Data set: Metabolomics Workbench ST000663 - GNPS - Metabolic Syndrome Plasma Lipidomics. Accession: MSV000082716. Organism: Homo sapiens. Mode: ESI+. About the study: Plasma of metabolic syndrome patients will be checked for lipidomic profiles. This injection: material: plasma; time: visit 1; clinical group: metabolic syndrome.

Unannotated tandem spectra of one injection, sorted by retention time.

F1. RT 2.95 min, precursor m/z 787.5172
184.0742: 12 | 727.4600: 100 | 769.4827: 7 | 769.5180: 21 | 787.5174: 77

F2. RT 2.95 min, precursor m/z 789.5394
184.0732: 11 | 185.0746: 2 | 359.1184: 1 | 612.4691: 1 | 669.4272: 1 | 685.3837: 1 | 688.4474: 3 | 727.4056: 2 | 727.4608: 1 | 728.4698: 2 | 728.4832: 2 | 729.4110: 1 | 729.4704: 10 | 729.5159: 1 | 771.4634: 1 | 771.4974: 1 | 771.5261: 10 | 772.4496: 1 | 787.0113: 2 | 789.5397: 100

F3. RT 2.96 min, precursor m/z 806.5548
184.0720: 15 | 185.0713: 2 | 186.0762: 1 | 355.0780: 1 | 636.4217: 4 | 651.4280: 1 | 676.4420: 2 | 702.4216: 5 | 746.3462: 2 | 746.4597: 2 | 746.4889: 1 | 754.5494: 1 | 770.5195: 1 | 770.5496: 3 | 772.5183: 1 | 788.5449: 20 | 789.5432: 7 | 806.5454: 100

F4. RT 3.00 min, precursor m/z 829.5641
184.0737: 36 | 185.0778: 4 | 793.5024: 4 | 793.5302: 5 | 811.5412: 100 | 812.5165: 5

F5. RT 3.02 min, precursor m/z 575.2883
223.0519: 7 | 279.1158: 7 | 321.0300: 9 | 335.1774: 20 | 377.0876: 21 | 433.1521: 100 | 575.2870: 12

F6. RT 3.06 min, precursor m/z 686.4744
184.0747: 13 | 369.1818: 9 | 503.3704: 7 | 557.1976: 9 | 613.2640: 32 | 669.3322: 100

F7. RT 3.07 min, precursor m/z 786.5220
184.0719: 15 | 531.2716: 1 | 603.4366: 2 | 603.5195: 1 | 645.4658: 2 | 727.3787: 1 | 727.4233: 2 | 727.4999: 2 | 728.4290: 1 | 728.4651: 1 | 751.4957: 1 | 768.5063: 15 | 768.5502: 2 | 769.5078: 1 | 786.5125: 100

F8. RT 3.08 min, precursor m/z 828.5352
184.0730: 13 | 769.4667: 1 | 792.5206: 5 | 810.5361: 24 | 828.5328: 100

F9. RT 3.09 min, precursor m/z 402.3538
184.0708: 3 | 194.0119: 6 | 269.2522: 20 | 402.3517: 100

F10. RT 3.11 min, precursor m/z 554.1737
73.0459: 5 | 184.0684: 4 | 223.0611: 34 | 265.0125: 5 | 267.0041: 18 | 281.0476: 29 | 355.0682: 100 | 371.0988: 84 | 519.1367: 7 | 537.1371: 7 | 554.1757: 18

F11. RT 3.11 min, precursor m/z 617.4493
184.0709: 29 | 264.2383: 5 | 281.2480: 17 | 282.2572: 7 | 337.2292: 100 | 496.1872: 18 | 558.3098: 10 | 563.4016: 29 | 581.4133: 29 | 581.4563: 44 | 599.3826: 20 | 599.4241: 79

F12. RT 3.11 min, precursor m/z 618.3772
88.1129: 30 | 119.0833: 7 | 184.0814: 9 | 337.2332: 23 | 338.2434: 29 | 472.1865: 14 | 581.4410: 15 | 582.4201: 100 | 618.3686: 47
